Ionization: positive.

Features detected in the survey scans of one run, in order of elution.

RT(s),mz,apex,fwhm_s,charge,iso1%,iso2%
239,705.223,4.4e1,2,-,-,-
239,128.952,3.5e1,8,-,-,-
239,186.960,2.5e1,4,-,-,-
240,158.961,7.0e1,17,-,-,-
240,597.155,3.6e1,4,-,-,-
240,141.957,2.6e1,12,-,-,-
241,130.966,4.3e1,16,-,-,-
241,227.087,2.4e1,3,-,-,-
241,337.054,8.7e1,5,-,-,-
242,111.020,2.9e1,8,-,-,-
243,432.269,2.3e1,4,-,-,-
244,665.069,5.0e1,5,-,-,-
244,592.608,3.2e1,2,1,53,-
244,659.087,2.3e1,4,-,-,-
244,1747.341,8.5e1,3,1,81,-
244,1977.004,5.9e1,2,-,-,-
244,584.121,2.3e1,3,-,-,-
245,1521.291,5.2e1,4,-,-,-
245,730.034,7.5e1,4,-,-,-
245,1294.189,6.3e1,3,1,99,-
245,731.047,5.4e1,3,-,-,-
245,959.123,3.4e1,3,-,-,-
245,342.081,2.4e1,3,-,-,-
246,925.186,7.6e1,4,-,-,-
246,437.985,7.1e1,3,-,-,-
246,640.264,2.1e1,4,-,-,-
246,293.059,3.2e1,3,-,-,-
246,503.187,2.5e1,3,-,-,-
247,431.095,7.1e1,3,-,-,-
247,610.263,4.2e1,8,-,-,-
247,1035.231,2.7e1,4,-,-,-
248,151.038,5.5e1,3,-,-,-
248,141.957,2.3e1,4,-,-,-
248,159.101,4.5e1,3,-,-,-
248,466.212,2.3e1,2,-,-,-
249,375.126,6.2e1,3,-,-,-
249,970.204,2.0e1,5,-,-,-
249,618.063,8.0e1,4,-,-,-
250,1130.293,8.5e1,3,1,42,-
250,619.070,6.1e1,4,-,-,-
250,1748.369,3.6e1,3,-,-,-
250,591.596,2.8e1,4,-,-,-
250,588.135,7.6e1,11,-,-,-
250,592.105,5.9e1,4,2,52,-
250,603.112,3.3e1,11,-,-,-
250,1746.360,3.3e1,3,-,-,-
250,529.127,2.3e1,4,-,-,-
250,186.958,2.0e1,4,-,-,-
251,551.139,5.4e1,4,-,-,-
251,948.366,3.3e1,5,1,47,-
251,330.543,2.2e1,6,-,-,-
252,181.049,6.7e1,3,-,-,-
252,159.100,8.0e1,3,-,-,-
252,375.117,6.4e1,4,-,-,-
253,130.965,4.1e1,13,-,-,-
253,141.960,2.7e1,4,-,-,-
254,493.129,6.3e1,3,-,-,-
254,111.021,2.6e1,10,-,-,-
254,158.960,7.3e1,15,-,-,-
254,757.214,6.9e1,5,-,-,-
255,611.159,6.8e1,4,-,-,-
255,581.152,3.1e1,3,-,-,-
256,339.070,6.1e1,7,-,-,-
258,450.208,4.3e1,3,-,-,-
258,529.037,3.3e1,4,-,-,-
258,633.118,3.1e1,4,-,-,-
258,1836.374,2.1e1,3,1,171,-
258,552.309,6.4e1,3,-,-,-
258,918.366,2.7e1,3,-,-,-
258,435.224,2.1e1,5,-,-,-
260,279.171,7.3e1,3,-,-,-
260,593.139,3.3e1,7,-,-,-
260,186.955,3.1e1,5,-,-,-
261,535.139,5.3e1,3,-,-,-
261,787.211,3.8e1,3,-,-,-
261,593.149,3.6e1,6,-,-,-
261,785.204,7.9e1,3,-,-,-
261,128.952,3.8e1,6,-,-,-
261,141.958,2.8e1,11,-,-,-
262,608.951,4.3e1,3,3,81,-
262,158.961,7.9e1,24,-,-,-
262,239.126,3.8e1,2,-,-,-
263,427.032,3.5e1,3,-,-,-
263,364.022,2.1e1,2,-,-,-
263,779.175,7.5e1,2,-,-,-
263,426.023,4.9e1,3,-,-,-
263,396.094,4.2e1,2,-,-,-
263,516.016,2.0e1,4,-,-,-
264,756.178,4.3e1,2,-,-,-
264,536.226,3.1e1,5,-,-,-
265,623.124,8.9e1,3,-,-,-
265,809.183,8.8e1,3,-,-,-
265,1573.395,7.9e1,3,-,-,-
265,841.121,6.8e1,3,-,-,-
265,1302.256,6.4e1,2,1,87,-
265,1465.292,6.0e1,3,1,61,-
265,1271.311,5.3e1,3,-,-,-
265,1464.268,4.4e1,4,-,-,-
265,785.179,4.3e1,3,-,-,-
265,786.349,2.7e1,6,-,-,-
265,1273.305,2.4e1,2,-,-,-
266,801.181,6.4e1,3,1,78,-
266,651.613,2.6e1,2,-,-,-
266,786.198,5.0e1,3,-,-,-
267,155.033,2.5e1,3,-,-,-
268,804.080,4.1e1,5,3,116,-
268,566.147,3.1e1,3,-,-,-
268,209.078,2.8e1,3,-,-,-
268,177.053,2.2e1,9,-,-,-
269,339.070,2.5e1,5,-,-,-
269,736.738,8.8e1,2,1,36,-
269,737.401,6.8e1,4,-,-,-
269,346.231,3.9e1,4,-,-,-
270,496.212,8.2e1,3,-,-,-
270,483.240,7.4e1,2,1,30,-
270,403.153,2.1e1,4,-,-,-
271,494.197,7.0e1,3,-,-,-
271,705.119,6.2e1,4,-,-,-
271,699.137,5.0e1,4,-,-,-
271,593.155,4.1e1,3,-,-,-
272,1366.283,7.4e1,2,-,-,-
272,778.084,5.3e1,3,-,-,-
272,701.124,3.4e1,4,-,-,-
272,201.121,2.9e1,3,-,-,-
272,754.138,2.1e1,2,-,-,-
272,332.216,8.0e1,4,-,-,-
273,569.292,3.3e1,2,-,-,-
275,623.207,5.5e1,3,-,-,-
275,604.276,4.2e1,2,-,-,-
275,811.121,3.7e1,3,1,35,-
276,611.158,4.5e1,10,-,-,-
276,316.225,5.2e1,3,-,-,-
276,801.198,2.4e1,2,-,-,-
277,461.758,3.8e1,2,-,-,-
277,489.245,2.0e1,3,-,-,-
277,128.952,4.0e1,7,-,-,-
278,163.132,7.8e1,3,-,-,-
278,363.141,4.5e1,3,-,-,-
278,378.095,4.3e1,3,-,-,-
278,379.097,2.4e1,3,-,-,-
278,577.147,5.6e1,17,-,-,-
278,356.222,4.8e1,5,-,-,-
278,554.211,2.6e1,4,-,-,-
279,233.079,5.5e1,3,-,-,-
279,764.114,2.9e1,4,-,-,-
279,763.092,4.6e1,3,-,-,-
279,369.118,3.2e1,3,-,-,-
279,535.142,2.3e1,5,-,-,-
280,312.126,8.4e1,3,-,-,-
280,668.156,7.5e1,3,-,-,-
280,137.061,5.6e1,3,-,-,-
280,358.137,8.9e1,3,-,-,-
280,559.171,3.3e1,5,-,-,-
280,759.190,2.4e1,3,-,-,-
280,823.226,2.1e1,3,-,-,-
281,609.178,7.8e1,3,-,-,-
281,569.195,2.5e1,6,-,-,-
281,165.054,8.3e1,3,-,-,-
281,303.045,8.2e1,3,-,-,-
281,423.128,6.3e1,5,-,-,-
281,344.255,2.9e1,4,-,-,-
282,318.180,3.1e1,4,-,-,-
283,565.159,3.2e1,5,-,-,-
283,851.250,3.1e1,3,-,-,-
283,263.095,2.6e1,3,-,-,-
283,341.131,2.0e1,2,-,-,-
284,933.255,3.2e1,5,-,-,-
284,287.053,7.7e1,3,-,-,-
284,448.095,7.4e1,4,-,-,-
285,831.241,5.5e1,4,-,-,-
285,656.184,4.2e1,4,-,-,-
285,963.273,2.2e1,3,-,-,-
285,831.228,5.4e1,3,-,-,-
285,735.890,2.3e1,5,-,-,-
286,128.952,3.6e1,18,-,-,-
286,344.250,5.6e1,4,-,-,-
286,322.065,5.3e1,3,-,-,-
286,130.966,4.6e1,46,-,-,-
287,626.286,5.7e1,5,1,32,-
287,325.105,2.7e1,4,-,-,-
287,577.150,8.7e1,17,-,-,-
288,787.208,4.1e1,4,-,-,-
288,343.119,2.6e1,5,-,-,-
288,186.958,2.9e1,19,-,-,-
288,487.212,2.8e1,3,-,-,-
289,141.960,2.9e1,29,-,-,-
289,677.195,2.9e1,5,-,-,-
290,625.280,4.1e1,7,-,-,-
290,758.338,4.0e1,3,-,-,-
290,373.127,2.0e1,6,-,-,-
290,933.273,2.0e1,2,-,-,-
291,1654.339,7.1e1,2,-,-,-
291,375.008,4.3e1,4,-,-,-
291,678.078,3.9e1,5,-,-,-
291,165.052,3.6e1,3,-,-,-
291,679.098,3.2e1,3,-,-,-
291,827.673,5.8e1,2,2,75,-
291,1623.409,5.5e1,3,-,-,-
292,802.846,8.3e1,3,-,-,-
292,1593.396,3.8e1,3,-,-,-
292,834.215,3.6e1,3,-,-,-
292,209.152,2.0e1,4,-,-,-
292,1624.344,7.7e1,3,1,74,48
292,913.196,2.3e1,4,-,-,-
293,785.191,6.0e1,3,-,-,-
293,813.163,4.1e1,4,-,-,-
293,211.133,2.8e1,4,-,-,-
293,1599.367,2.6e1,2,-,-,-
293,380.216,2.2e1,3,-,-,-
293,1594.341,9.2e1,5,1,96,61
293,1563.398,5.6e1,3,-,-,-
293,798.164,5.6e1,3,-,-,-
293,649.081,3.5e1,4,-,-,-
294,770.200,8.7e1,4,-,-,-
294,413.060,2.9e1,3,2,53,-
294,405.077,2.5e1,2,-,-,-
295,509.134,6.7e1,4,1,25,-
295,509.122,5.4e1,4,-,-,-
296,347.075,8.1e1,4,-,-,-
296,851.241,3.4e1,9,-,-,-
297,389.138,8.4e1,3,-,-,-
297,321.061,2.6e1,4,-,-,-
297,225.078,2.5e1,4,-,-,-
297,314.275,8.4e1,3,1,27,-
297,515.147,5.4e1,4,-,-,-
297,141.957,2.8e1,5,-,-,-
297,596.155,2.5e1,5,-,-,-
298,845.166,4.2e1,4,1,46,-
298,582.162,2.9e1,4,-,-,-
298,273.162,2.3e1,4,-,-,-
298,495.126,6.8e1,4,-,-,-
298,475.206,3.5e1,4,-,-,-
298,356.114,2.7e1,5,-,-,-
298,565.164,2.1e1,4,-,-,-
298,553.223,2.0e1,3,-,-,-
299,991.271,5.1e1,4,-,-,-
299,325.101,2.7e1,4,-,-,-
300,596.165,3.4e1,4,-,-,-
300,336.190,2.2e1,2,-,-,-
301,438.097,2.8e1,5,-,-,-
301,510.229,8.6e1,3,-,-,-
301,594.266,7.5e1,9,-,-,-
302,565.149,7.2e1,4,-,-,-
302,189.091,6.7e1,3,-,-,-
302,569.807,5.7e1,3,-,-,-
302,493.135,2.9e1,4,-,-,-
302,625.263,4.1e1,3,-,-,-
302,113.966,3.8e1,4,-,-,-
302,547.125,2.2e1,4,-,-,-
303,545.195,4.9e1,4,-,-,-
303,540.237,2.8e1,3,-,-,-
303,341.139,3.3e1,4,-,-,-
304,589.188,7.7e1,4,-,-,-
304,128.952,3.7e1,11,-,-,-
304,596.279,2.1e1,6,-,-,-
305,509.114,2.5e1,4,-,-,-
306,599.133,4.4e1,4,-,-,-
306,141.958,2.9e1,8,-,-,-
306,478.104,5.5e1,3,-,-,-
306,145.046,3.2e1,5,-,-,-
307,442.225,9.0e1,3,-,-,-
307,470.257,5.3e1,3,-,-,-
307,145.050,4.6e1,4,-,-,-
307,127.041,4.4e1,5,-,-,-
307,177.055,3.8e1,3,-,-,-
307,103.037,2.6e1,3,-,-,-
307,317.030,9.1e1,4,-,-,-
308,552.248,8.9e1,5,-,-,-
308,111.018,3.5e1,24,-,-,-
309,793.185,4.0e1,5,-,-,-
311,655.181,5.9e1,5,-,-,-
311,588.319,5.9e1,3,-,-,-
311,141.960,3.1e1,4,-,-,-
311,607.160,3.0e1,4,-,-,-
311,609.171,2.4e1,5,-,-,-
311,771.701,2.3e1,5,-,-,-
313,786.703,3.8e1,3,-,-,-
313,509.134,2.7e1,2,-,-,-
313,552.244,2.6e1,4,-,-,-
314,357.129,6.6e1,4,-,-,-
314,393.193,2.4e1,2,-,-,-
314,550.240,7.9e1,9,-,-,-
314,801.228,7.3e1,4,-,-,-
314,778.255,3.6e1,3,-,-,-
315,220.169,3.8e1,3,-,-,-
315,123.044,3.4e1,3,-,-,-
315,743.241,3.3e1,4,-,-,-
315,105.032,4.7e1,3,-,-,-
315,401.154,3.7e1,6,-,-,-
316,858.182,6.9e1,3,-,-,-
316,857.174,4.2e1,4,-,-,-
316,877.157,3.6e1,3,-,-,-
317,149.024,4.9e1,3,-,-,-
317,1351.312,7.5e1,3,1,65,49
318,592.050,7.1e1,3,-,-,-
318,354.084,5.3e1,3,-,-,-
318,1532.302,4.2e1,3,-,-,-
318,633.087,2.4e1,4,-,-,-
318,867.223,2.1e1,6,-,-,-
318,757.193,8.6e1,4,-,-,-
318,1007.238,7.8e1,2,-,-,-
318,588.076,7.2e1,5,-,-,-
318,1241.380,4.8e1,2,1,66,-
318,522.244,4.1e1,5,-,-,-
318,984.234,2.2e1,2,-,-,-
319,590.074,3.0e1,3,-,-,-
319,509.125,2.8e1,3,-,-,-
320,717.201,4.6e1,3,-,-,-
320,735.212,3.3e1,3,-,-,-
320,948.449,2.3e1,5,-,-,-
321,507.114,4.2e1,2,-,-,-
321,877.192,3.9e1,5,-,-,-
321,133.099,8.5e1,3,-,-,-
321,763.387,6.6e1,4,-,-,-
321,801.223,5.3e1,5,-,-,-
321,351.071,3.9e1,3,-,-,-
321,137.095,3.9e1,3,-,-,-
322,195.138,6.6e1,2,-,-,-
322,817.214,4.8e1,5,-,-,-
322,149.133,4.6e1,3,-,-,-
322,141.958,3.1e1,13,-,-,-
322,266.059,2.7e1,2,-,-,-
322,267.064,2.7e1,4,-,-,-
322,993.287,2.1e1,3,-,-,-
323,839.299,2.2e1,4,-,-,-
324,835.257,8.6e1,6,-,-,-
325,520.231,5.6e1,5,-,-,-
325,186.957,3.1e1,11,-,-,-
325,185.114,2.3e1,4,-,-,-
326,521.226,2.2e1,9,-,-,-
326,731.257,2.7e1,3,-,-,-
327,261.072,6.6e1,3,-,-,-
327,684.189,6.4e1,3,-,-,-
327,775.197,2.2e1,4,-,-,-
327,149.025,3.0e1,3,-,-,-
328,491.116,8.6e1,2,-,-,-
328,720.214,6.5e1,3,-,-,-
328,685.177,5.7e1,5,-,-,-
328,520.235,3.9e1,3,-,-,-
328,641.190,3.0e1,6,-,-,-
329,392.249,6.5e1,3,-,-,-
329,509.139,3.9e1,5,-,-,-
330,130.966,4.9e1,32,-,-,-
330,805.246,2.7e1,3,-,-,-
331,746.210,3.4e1,5,-,-,-
331,331.077,7.1e1,4,-,-,-
331,964.267,2.2e1,3,-,-,-
332,495.148,2.9e1,3,-,-,-
332,491.118,7.6e1,4,-,-,-
332,672.197,4.3e1,4,-,-,-
332,641.172,2.9e1,3,-,-,-
333,285.169,8.4e1,3,-,-,-
333,141.962,2.8e1,2,-,-,-
333,716.194,4.9e1,4,-,-,-
334,835.258,8.9e1,3,-,-,-
334,837.272,2.1e1,4,-,-,-
335,328.293,7.4e1,2,-,-,-
335,613.301,5.9e1,3,-,-,-
335,667.215,5.4e1,3,-,-,-
335,112.015,2.3e1,18,-,-,-
337,741.210,6.5e1,5,-,-,-
337,401.153,3.0e1,3,-,-,-
338,743.217,2.3e1,4,-,-,-
338,493.133,7.3e1,3,-,-,-
338,491.114,4.8e1,4,-,-,-
338,681.166,3.4e1,4,-,-,-
339,997.280,4.3e1,5,-,-,-
339,599.303,5.0e1,3,-,-,-
340,429.113,5.6e1,3,-,-,-
340,967.291,2.9e1,3,-,-,-
340,653.173,2.7e1,6,-,-,-
340,799.223,2.1e1,5,-,-,-
340,804.246,2.3e1,5,-,-,-
341,769.197,3.7e1,4,-,-,-
342,141.962,3.1e1,7,-,-,-
342,859.192,5.9e1,3,1,45,-
342,327.133,3.3e1,3,-,-,-
342,431.186,3.0e1,5,-,-,-
342,186.955,3.0e1,6,-,-,-
342,355.125,2.6e1,5,-,-,-
343,671.193,4.1e1,3,-,-,-
343,491.120,2.8e1,3,-,-,-
343,493.128,7.9e1,6,-,-,-
343,788.118,2.6e1,3,-,-,-
343,998.302,2.2e1,6,-,-,-
344,128.952,4.6e1,45,-,-,-
346,461.197,5.3e1,3,-,-,-
348,666.210,3.9e1,4,-,-,-
348,986.245,2.9e1,4,-,-,-
349,579.132,8.7e1,3,1,32,-
349,635.285,6.2e1,3,-,-,-
349,659.163,2.4e1,3,-,-,-
349,271.187,6.1e1,3,-,-,-
349,924.935,2.2e1,3,-,-,-
350,815.178,2.1e1,3,-,-,-
352,141.959,4.2e1,11,-,-,-
352,210.020,3.0e1,2,-,-,-
352,227.022,3.0e1,4,-,-,-
353,113.963,5.8e1,64,-,-,-
354,139.036,5.3e1,4,-,-,-
